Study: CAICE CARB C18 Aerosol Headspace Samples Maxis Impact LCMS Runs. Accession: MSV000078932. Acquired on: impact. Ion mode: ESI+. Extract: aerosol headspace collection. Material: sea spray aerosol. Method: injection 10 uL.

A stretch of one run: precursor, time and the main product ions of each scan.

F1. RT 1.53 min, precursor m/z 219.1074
131.0608=26%
132.0689=43%
133.0720=4%
145.0765=13%
157.0763=4%
158.0851=9%
159.0922=8%
173.1091=100%
174.1112=11%
201.1040=47%
202.1067=5%

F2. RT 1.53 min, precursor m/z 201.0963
66.9913=11%
72.9743=12%
98.9729=37%
100.9815=15%
118.0657=11%
119.0583=22%
131.0616=60%
132.0682=77%
135.0545=13%
140.9482=11%
145.0763=58%
156.0687=39%
157.0780=23%
158.0836=29%
167.1313=11%
169.0803=15%
170.0808=17%
173.1080=100%
174.1117=28%
175.1151=15%
185.1062=39%
199.0826=12%

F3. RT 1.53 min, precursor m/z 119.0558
48.2079=68%
56.9979=51%
61.5009=49%
92.0475=100%
100.1857=56%
105.1790=56%
108.5442=47%

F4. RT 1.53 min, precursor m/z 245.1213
114.9447=20%
131.0609=50%
132.0692=100%
133.0737=81%
141.9605=17%
145.0757=53%
146.0847=29%
156.0679=27%
170.0792=22%
171.0871=22%
173.0687=19%
174.0765=18%
183.0955=25%
184.0929=52%
185.1057=22%
198.1034=28%
199.1233=48%
201.1075=40%
217.1350=25%
226.0987=27%
227.1178=23%
229.1379=27%

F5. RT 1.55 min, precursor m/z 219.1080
131.0609=26%
132.0687=45%
133.0715=4%
145.0768=14%
157.0764=3%
158.0845=9%
159.0916=6%
173.1089=100%
174.1111=9%
201.1042=49%
202.1067=5%

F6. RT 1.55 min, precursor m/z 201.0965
98.9741=13%
105.0579=8%
105.8838=8%
116.9727=10%
119.0596=14%
131.0597=66%
131.9594=8%
132.0668=100%
141.8790=11%
145.0737=36%
146.0805=17%
156.0687=18%
157.0748=34%
158.0848=16%
160.0934=13%
169.0746=22%
170.0810=13%
173.1069=95%
174.1130=13%
181.0721=8%
183.0933=17%
185.1074=42%

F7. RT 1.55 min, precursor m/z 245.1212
109.0919=12%
131.0592=43%
132.0683=100%
133.0730=24%
145.0755=60%
157.0782=18%
168.9358=13%
172.0865=14%
173.0722=21%
184.1045=19%
185.1067=38%
189.1003=26%
198.0999=38%
199.1230=27%
201.0990=35%
202.0114=17%
203.1141=16%
209.1126=17%
215.0646=14%
226.1022=24%
227.1202=25%
229.1342=20%

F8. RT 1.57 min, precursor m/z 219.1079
131.0608=29%
132.0688=41%
133.0712=4%
145.0768=14%
157.0758=3%
158.0838=8%
159.0918=6%
173.1090=100%
174.1116=10%
201.1040=48%
202.1066=4%

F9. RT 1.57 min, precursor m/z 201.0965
46.0277=10%
98.9736=38%
100.9535=11%
104.0476=17%
110.0994=10%
113.9660=15%
116.9846=21%
129.0394=12%
131.0596=57%
132.0680=86%
135.0174=10%
135.0521=9%
145.0776=38%
156.0702=27%
157.0765=40%
158.0829=23%
159.0896=21%
169.0746=23%
173.1072=100%
174.1151=22%
185.1090=24%
199.0909=10%

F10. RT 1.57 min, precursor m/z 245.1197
129.0417=23%
131.0620=33%
132.0689=100%
133.0745=26%
145.0747=67%
159.0856=27%
171.0714=19%
171.0916=27%
172.0918=23%
173.0677=37%
174.0747=22%
184.0963=38%
185.1077=73%
198.1029=63%
199.1206=37%
201.1055=39%
202.1016=21%
203.1167=36%
226.0972=64%
227.1182=33%
228.1251=23%
229.1351=42%

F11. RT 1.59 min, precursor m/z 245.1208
89.8701=21%
100.0741=24%
119.0636=37%
131.0589=63%
132.0686=82%
133.0741=42%
145.0783=93%
146.0816=47%
157.0755=26%
169.0814=51%
171.0910=37%
174.0728=30%
183.0954=64%
185.1094=100%
187.0815=35%
189.1031=26%
198.1016=24%
199.1226=40%
200.0459=22%
201.1041=54%
226.0955=29%
227.1156=47%

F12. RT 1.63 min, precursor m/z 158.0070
45.9144=3%
56.0230=4%
98.9778=7%
104.0458=3%
112.1179=3%
119.0625=11%
131.0598=60%
132.0678=100%
133.0744=4%
145.0741=13%
146.0833=8%
154.0668=4%

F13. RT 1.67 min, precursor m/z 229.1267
104.0986=15%
109.0626=15%
111.9075=16%
116.9339=13%
127.9537=15%
131.0608=100%
132.0666=15%
147.0859=15%
151.0116=13%
154.0644=16%
154.9989=13%
157.0432=15%
159.0961=24%
168.9433=15%
171.0892=13%
173.0336=13%
185.1093=20%
191.0425=15%
193.0374=13%
213.1021=50%
214.1059=14%
227.1304=14%

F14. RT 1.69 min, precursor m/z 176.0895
74.8843=8%
93.0078=7%
93.0481=8%
97.9313=7%
98.9721=17%
104.0491=6%
119.0119=7%
119.0594=8%
120.0163=8%
131.0605=86%
132.0684=100%
133.0700=16%
143.0620=8%
145.0768=100%
148.0716=6%
155.0064=6%
157.0780=12%
159.0911=29%
160.1048=7%
168.0890=7%
170.0853=11%
172.1104=12%

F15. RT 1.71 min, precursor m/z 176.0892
98.9741=6%
104.0468=4%
104.9061=4%
111.9833=5%
115.9446=4%
117.0092=4%
118.0539=6%
119.0619=8%
119.1485=4%
131.0599=63%
132.0690=100%
133.0694=24%
136.9421=4%
143.0614=5%
145.0760=67%
146.0809=21%
152.9778=4%
157.0749=6%
159.0938=22%
161.0694=14%
167.0926=5%
171.1007=8%

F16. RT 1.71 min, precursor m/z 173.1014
50.0085=6%
65.0104=8%
98.9751=10%
104.0459=11%
106.0515=6%
114.9404=7%
119.0118=6%
119.0595=6%
128.0593=6%
131.0598=49%
131.9639=6%
132.0678=100%
133.0747=10%
145.0765=28%
148.0618=7%
150.9691=7%
152.9803=7%
158.0834=17%
159.0934=6%
160.0970=6%
161.0685=8%
170.0828=6%

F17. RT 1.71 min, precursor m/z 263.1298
98.9713=13%
107.0698=12%
109.0622=15%
119.0585=16%
133.0779=25%
145.0746=100%
146.0857=13%
170.0836=12%
183.0961=23%
184.1012=19%
185.0656=12%
197.1088=15%
198.1183=15%
199.0836=22%
199.1207=42%
200.1322=17%
201.1021=13%
201.1313=15%
203.1149=22%
227.1233=40%
243.1145=17%
245.1270=22%

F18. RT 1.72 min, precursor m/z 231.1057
104.0492=15%
114.9506=8%
131.0599=100%
131.9772=10%
132.0671=11%
132.9552=13%
145.0801=10%
150.9707=16%
155.0672=8%
159.1048=9%
168.9976=8%
183.0878=9%
185.1124=23%
187.0880=11%
189.0246=8%
190.9873=8%
191.9886=9%
211.0991=11%
213.1024=23%
214.1092=8%
215.1211=9%
229.1353=8%

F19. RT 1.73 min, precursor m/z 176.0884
98.9769=11%
104.0743=3%
118.0537=5%
119.0599=4%
123.0900=3%
128.9678=3%
131.0612=48%
132.0679=100%
133.0725=25%
135.0335=3%
143.0651=5%
145.0763=65%
145.8536=4%
146.0828=8%
150.9529=3%
157.0729=5%
158.0822=5%
159.0906=23%
160.1011=5%
161.0703=15%
169.0750=7%
170.0833=3%

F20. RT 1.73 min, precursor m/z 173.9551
53.0592=6%
63.9913=6%
98.9592=5%
98.9753=6%
104.9200=6%
108.1342=5%
117.9532=5%
119.0607=8%
127.9355=6%
130.0677=5%
131.0595=80%
132.0681=100%
133.0735=19%
143.0531=10%
145.0753=48%
146.0842=8%
155.0731=5%
157.0736=10%
159.0889=14%
161.0713=14%
162.0719=6%
167.0874=6%

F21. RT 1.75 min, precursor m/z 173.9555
104.0486=6%
118.0490=6%
131.0603=45%
132.0678=100%
133.0722=7%
145.0767=41%
146.0804=5%
157.0730=10%
158.0811=6%
159.0912=7%
161.0731=9%
169.0764=5%

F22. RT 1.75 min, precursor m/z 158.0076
49.0525=5%
61.0198=5%
61.0851=5%
76.9044=5%
91.0409=6%
92.0475=9%
97.9923=5%
98.9745=12%
103.0543=5%
104.0513=8%
117.9598=5%
119.0571=4%
121.9674=5%
125.0526=5%
129.8706=6%
131.0595=34%
132.0682=100%
133.0719=4%
133.1178=5%
145.0770=20%
145.1077=6%
146.0811=5%

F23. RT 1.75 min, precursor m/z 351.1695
119.0530=15%
133.0777=16%
155.0559=15%
158.9103=14%
164.9224=14%
173.0677=29%
183.0925=100%
184.0976=29%
187.0939=15%
197.1176=14%
199.0861=25%
201.0429=14%
201.1039=29%
202.1006=20%
207.0507=22%
219.1136=79%
220.1163=18%
229.0346=15%
238.1092=15%
243.1124=15%
285.0108=17%
315.1605=38%

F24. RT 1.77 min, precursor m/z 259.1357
98.9734=54%
109.0653=14%
131.0589=40%
132.0679=44%
133.0743=14%
134.0750=8%
145.0768=53%
146.0830=16%
158.0900=17%
160.0940=8%
172.0968=18%
185.1084=28%
197.1067=27%
198.1127=10%
202.1119=8%
203.1186=22%
213.1398=14%
215.1192=22%
223.1224=15%
241.1333=100%
242.1367=13%
243.1337=8%

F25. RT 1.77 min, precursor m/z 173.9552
46.0263=3%
92.0493=4%
118.0499=3%
119.0617=7%
125.0635=4%
131.0597=53%
132.0671=100%
132.9569=5%
133.0719=15%
143.0587=10%
145.0744=70%
145.1040=3%
146.0779=6%
149.0628=3%
150.9871=4%
157.0842=6%
158.0823=13%
159.0898=9%
160.1152=3%
161.0701=11%
169.0751=4%
171.0972=6%

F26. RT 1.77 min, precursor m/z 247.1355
131.0561=29%
132.0678=19%
133.0740=28%
145.0767=39%
146.0788=10%
147.0882=9%
169.0733=21%
170.0852=13%
171.0928=13%
184.1034=12%
185.1086=14%
196.0979=11%
198.1229=9%
199.1232=34%
200.1257=15%
203.1180=15%
211.1294=10%
217.1324=15%
227.1221=10%
228.1264=12%
229.1331=100%
230.1360=12%

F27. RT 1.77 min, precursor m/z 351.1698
77.0474=12%
98.9731=12%
133.0734=23%
145.0127=13%
158.0840=12%
173.1103=28%
175.0826=12%
182.0821=12%
183.0912=100%
192.1791=13%
201.1033=28%
202.1059=20%
203.1121=14%
219.1148=100%
220.1172=16%
227.2023=13%
245.1536=12%
250.9035=13%
251.0894=14%
315.1644=61%
333.1670=13%
335.1784=12%

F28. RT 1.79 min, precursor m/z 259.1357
98.9745=37%
119.0606=8%
131.0600=30%
132.0684=19%
133.0759=19%
145.0775=25%
150.9656=8%
158.9996=13%
161.0731=7%
169.0774=11%
172.0874=11%
183.0933=10%
184.1017=9%
185.1076=11%
197.1085=15%
203.1185=16%
213.1417=8%
215.1161=20%
223.1226=8%
241.1344=100%
242.1368=12%
243.1072=8%

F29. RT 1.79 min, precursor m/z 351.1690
95.1275=12%
98.9744=10%
127.0553=14%
134.0785=13%
151.0164=12%
173.1028=29%
183.0909=100%
184.0936=25%
201.1026=52%
202.1016=13%
208.0246=12%
212.0218=11%
219.1133=81%
221.1266=11%
227.0135=11%
229.0525=13%
236.0056=13%
249.0768=12%
274.1252=14%
314.2047=11%
315.1613=51%
333.1689=14%

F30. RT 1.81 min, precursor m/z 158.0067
61.9712=6%
92.0486=6%
97.9903=6%
98.9743=12%
99.9707=5%
104.0454=8%
109.9554=6%
112.0738=7%
119.0553=13%
121.8400=5%
129.0763=6%
130.0746=5%
131.0220=6%
131.0599=43%
131.8999=6%
132.0676=100%
132.9595=5%
133.0260=6%
133.0743=6%
145.0759=30%
146.0832=18%
152.0642=6%

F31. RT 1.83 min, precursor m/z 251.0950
119.0605=12%
131.0603=18%
132.0660=12%
143.0589=18%
144.0667=21%
145.0765=23%
159.0945=11%
160.0634=22%
161.0717=22%
162.0797=10%
169.0745=25%
170.0823=67%
171.0574=11%
172.0956=12%
173.0711=33%
174.0757=17%
185.1073=100%
186.1107=21%
187.1174=12%
213.1026=45%
225.1139=12%
231.1111=17%

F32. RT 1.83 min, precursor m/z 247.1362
119.0592=18%
131.0594=17%
132.0684=25%
133.0778=20%
145.0756=31%
146.0788=9%
169.0764=29%
170.0842=38%
171.0924=18%
183.0952=18%
185.1075=100%
186.1148=17%
187.1262=12%
199.1230=14%
201.1012=23%
203.1201=17%
211.1039=10%
213.1027=68%
213.1350=19%
229.1326=49%
231.1145=24%
245.1269=9%

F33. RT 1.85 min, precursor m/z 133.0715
63.9182=7%
80.9929=6%
92.0485=100%
93.0154=8%
93.0533=6%
105.0480=7%
111.0550=7%
114.1550=8%
117.0412=7%
117.0909=6%
118.0521=26%
125.0281=7%
131.0596=32%

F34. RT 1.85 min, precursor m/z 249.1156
119.0598=11%
131.0598=22%
132.0673=13%
143.0620=8%
145.0755=18%
146.0791=11%
161.0701=16%
169.0774=17%
170.0842=47%
171.0897=19%
173.0728=14%
175.0827=8%
183.0913=11%
185.1081=100%
186.1115=29%
187.0874=8%
189.0964=11%
199.1229=10%
201.1024=24%
203.1212=8%
213.1025=43%
231.1151=22%

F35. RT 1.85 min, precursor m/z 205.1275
104.0497=6%
104.8711=4%
118.0548=3%
119.0618=5%
129.0650=3%
131.0601=100%
131.9159=3%
132.0673=54%
132.1764=3%
133.0725=8%
142.9168=3%
145.0748=10%
146.0818=3%
158.9855=3%
159.0893=17%
160.0967=7%
166.9075=3%
171.0939=5%
172.0995=13%
187.0913=6%
187.1233=79%
188.1281=6%

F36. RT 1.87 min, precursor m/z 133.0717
61.0836=7%
85.0499=7%
87.8792=7%
92.0491=100%
93.0525=17%
104.0505=9%
106.0578=7%
117.0602=8%
118.0525=46%
126.0354=8%
131.0617=32%

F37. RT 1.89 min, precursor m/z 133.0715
61.0276=7%
62.9457=7%
91.9955=8%
92.0485=100%
93.0495=12%
111.0498=8%
118.0527=37%
119.0568=12%
120.0947=10%
124.0495=7%
131.0609=47%

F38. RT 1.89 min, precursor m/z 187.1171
83.9548=5%
92.0445=6%
94.8581=5%
100.9915=5%
104.0521=5%
105.0525=4%
117.0596=16%
118.0658=4%
119.0552=6%
131.0584=14%
132.0696=11%
133.0774=100%
133.1201=5%
134.0793=5%
145.0804=9%
146.0170=5%
146.0808=5%
160.1134=4%
163.0195=15%
169.0789=6%
175.0197=5%
180.0593=5%

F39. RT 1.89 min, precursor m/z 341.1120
119.0598=11%
133.0759=17%
135.0989=14%
140.1184=12%
145.0771=100%
146.0843=12%
147.0590=13%
159.0884=12%
161.0674=19%
161.1080=13%
165.0713=14%
169.0811=12%
171.0922=16%
172.0962=20%
179.0816=18%
196.9306=12%
236.1368=21%
246.0046=12%
253.1420=23%
262.0947=12%
279.1154=12%
297.1335=28%

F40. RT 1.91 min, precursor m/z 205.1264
101.0158=7%
104.0472=16%
119.0621=9%
131.0605=93%
132.0672=100%
132.0903=7%
133.0733=7%
133.0771=10%
145.0760=34%
146.0870=13%
159.0912=33%
161.0857=8%
161.9707=8%
163.0258=9%
171.0941=12%
172.0989=18%
173.1089=17%
187.0911=7%
187.1228=60%
188.1252=15%
203.1176=28%
205.1298=7%

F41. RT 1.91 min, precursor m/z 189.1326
46.0196=8%
48.0478=6%
84.1152=8%
84.9435=7%
113.0655=6%
113.9660=6%
114.9489=10%
118.0613=7%
119.0633=6%
131.0618=15%
132.0713=10%
132.9596=10%
133.0760=100%
134.0813=16%
145.0775=16%
150.9700=8%
159.0538=7%
159.0899=13%
172.0890=6%
173.1226=7%
183.0948=6%
187.1184=7%

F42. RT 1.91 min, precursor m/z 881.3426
111.0469=7%
147.0661=6%
157.0835=6%
163.0602=6%
242.0314=6%
252.0989=6%
259.1315=5%
269.1151=100%
270.1209=22%
307.3757=6%
397.1365=6%
398.9297=6%
415.1700=35%
416.1684=13%
417.1646=6%
561.2312=8%
562.2482=9%
678.5126=6%
707.2930=27%
708.3109=6%
710.8812=6%
736.2621=6%

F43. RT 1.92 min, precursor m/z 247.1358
132.0700=24%
132.0877=14%
133.0748=20%
143.0500=17%
145.0766=42%
158.0840=14%
159.0905=100%
159.1198=14%
169.0711=17%
170.0862=25%
182.0822=15%
183.0932=29%
184.1085=15%
185.1087=16%
186.1089=15%
187.0866=19%
201.1020=19%
202.1115=31%
211.0873=16%
212.1348=14%
229.1358=23%
245.1464=19%

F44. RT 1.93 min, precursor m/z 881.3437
95.0498=6%
129.0572=22%
147.0651=9%
163.0601=8%
212.0826=6%
251.1087=8%
268.9575=6%
269.1138=100%
269.1695=6%
270.1188=15%
271.1203=17%
284.1820=6%
367.9362=6%
415.1705=37%
416.1726=22%
561.2286=12%
562.3658=7%
590.2675=6%
707.2833=23%
708.3008=9%
709.2734=7%
710.9921=7%

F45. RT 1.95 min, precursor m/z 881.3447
129.0587=14%
151.0922=13%
158.0941=13%
209.1620=14%
233.0850=14%
269.1143=100%
269.1561=24%
270.1181=31%
271.1238=13%
308.1396=14%
383.8391=15%
408.1815=14%
415.1697=39%
416.1725=20%
456.5370=13%
533.0076=13%
561.2371=18%
578.2989=13%
580.0121=12%
599.2590=12%
692.8427=12%
707.2784=25%

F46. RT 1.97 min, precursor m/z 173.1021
53.9890=3%
75.8823=4%
86.8827=5%
104.0545=4%
112.1264=4%
118.0481=4%
124.9926=3%
131.0602=32%
132.0676=60%
133.0790=10%
143.0558=6%
145.0763=100%
146.0798=6%
148.0667=3%
155.0719=4%
157.0756=8%
157.9666=3%
158.0817=10%
158.9655=4%
159.0922=4%
161.0741=7%
167.0888=5%

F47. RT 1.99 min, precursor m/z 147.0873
119.0604=11%
131.0608=46%
132.0685=100%
133.0718=8%

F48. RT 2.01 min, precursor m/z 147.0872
119.0600=9%
131.0606=50%
132.0685=100%
133.0709=8%

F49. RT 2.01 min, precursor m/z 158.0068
88.9093=9%
97.1123=7%
97.9863=7%
98.9730=10%
101.0054=12%
104.0561=11%
118.0505=7%
119.0608=21%
123.0457=11%
131.0152=11%
131.0610=46%
132.0677=100%
133.0627=7%
142.9501=10%
145.0771=18%
146.0769=8%
146.0914=12%
147.0810=6%
150.9749=9%
153.9238=9%

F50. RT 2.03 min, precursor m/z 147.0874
104.0493=4%
119.0605=10%
131.0606=52%
132.0688=100%
133.0707=6%

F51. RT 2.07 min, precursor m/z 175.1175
92.0479=5%
98.9724=13%
104.0494=4%
105.0687=4%
118.0546=5%
119.0598=56%
130.0670=5%
131.0606=34%
131.1199=4%
132.0684=85%
133.0713=13%
143.0577=4%
145.0770=74%
146.0806=14%
157.0766=5%
158.0834=8%
159.0914=100%
160.0990=77%
161.0691=7%
161.1005=6%
171.0919=5%
173.1051=9%

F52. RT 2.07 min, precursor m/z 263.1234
98.9786=20%
102.9667=15%
103.0434=16%
133.0786=25%
145.0761=100%
147.0598=17%
159.0934=23%
161.0724=18%
174.0605=18%
181.0855=20%
189.1023=17%
199.1244=16%
207.0777=15%
208.9565=16%
215.1150=23%
217.1370=23%
218.1288=17%
218.9515=20%
227.1189=15%
248.1044=23%
249.1057=19%
261.1180=16%

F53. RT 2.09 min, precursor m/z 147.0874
119.0607=12%
131.0607=42%
132.0684=100%
133.0709=9%

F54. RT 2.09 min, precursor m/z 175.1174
62.9125=4%
104.0485=7%
105.0707=4%
113.0464=4%
117.0575=11%
118.0493=7%
119.0597=39%
130.0685=9%
131.0609=44%
132.0686=77%
133.0725=16%
145.0757=71%
146.0816=5%
147.0813=5%
147.1052=4%
157.0753=12%
158.0836=15%
159.0915=100%
160.0982=84%
161.1046=7%
167.0924=4%
173.1094=41%

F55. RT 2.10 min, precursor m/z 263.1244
119.0616=19%
129.0456=18%
131.0578=47%
132.0707=30%
133.0730=30%
145.0760=100%
146.0840=69%
147.0871=33%
158.0926=19%
169.0741=17%
170.0783=24%
171.0894=18%
172.0987=17%
185.1075=38%
199.1237=37%
201.1398=61%
202.1393=23%
203.1187=42%
204.1203=39%
209.1064=18%
227.1160=23%
243.1508=73%

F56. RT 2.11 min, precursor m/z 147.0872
119.0599=15%
131.0610=52%
132.0688=100%
133.0711=8%

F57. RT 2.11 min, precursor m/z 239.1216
98.9740=12%
105.0412=8%
106.0624=12%
108.0684=13%
131.0587=18%
133.0746=35%
181.0765=23%
182.0831=13%
183.0919=11%
195.0905=18%
197.0954=11%
205.0770=8%
206.0855=12%
207.0803=10%
210.1037=9%
211.0893=11%
212.1163=12%
221.0925=14%
222.1051=39%
223.1078=13%
224.1076=100%
225.1079=16%

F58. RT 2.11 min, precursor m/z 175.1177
96.1036=5%
97.0123=4%
98.9755=12%
104.0479=7%
116.0681=4%
117.0553=6%
119.0607=9%
130.0677=4%
131.0605=39%
132.0678=100%
133.0725=14%
145.0766=31%
146.0757=8%
156.0677=4%
157.0770=6%
158.0842=11%
159.0915=40%
160.0996=35%
161.0643=6%
171.0943=6%
173.1104=21%
175.1216=37%

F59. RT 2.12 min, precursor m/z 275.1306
98.9754=36%
131.0597=44%
132.0672=49%
132.9599=54%
133.0754=73%
145.0774=100%
150.9675=34%
159.0572=27%
159.0896=22%
172.9769=20%
173.9626=33%
174.9537=19%
185.1118=19%
191.9747=31%
201.1048=19%
203.1212=19%
213.1045=30%
231.1510=36%
239.1151=22%
241.1351=30%
257.1337=33%
259.1451=28%

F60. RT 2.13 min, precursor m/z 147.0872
119.0599=12%
131.0606=47%
132.0684=100%
133.0705=9%
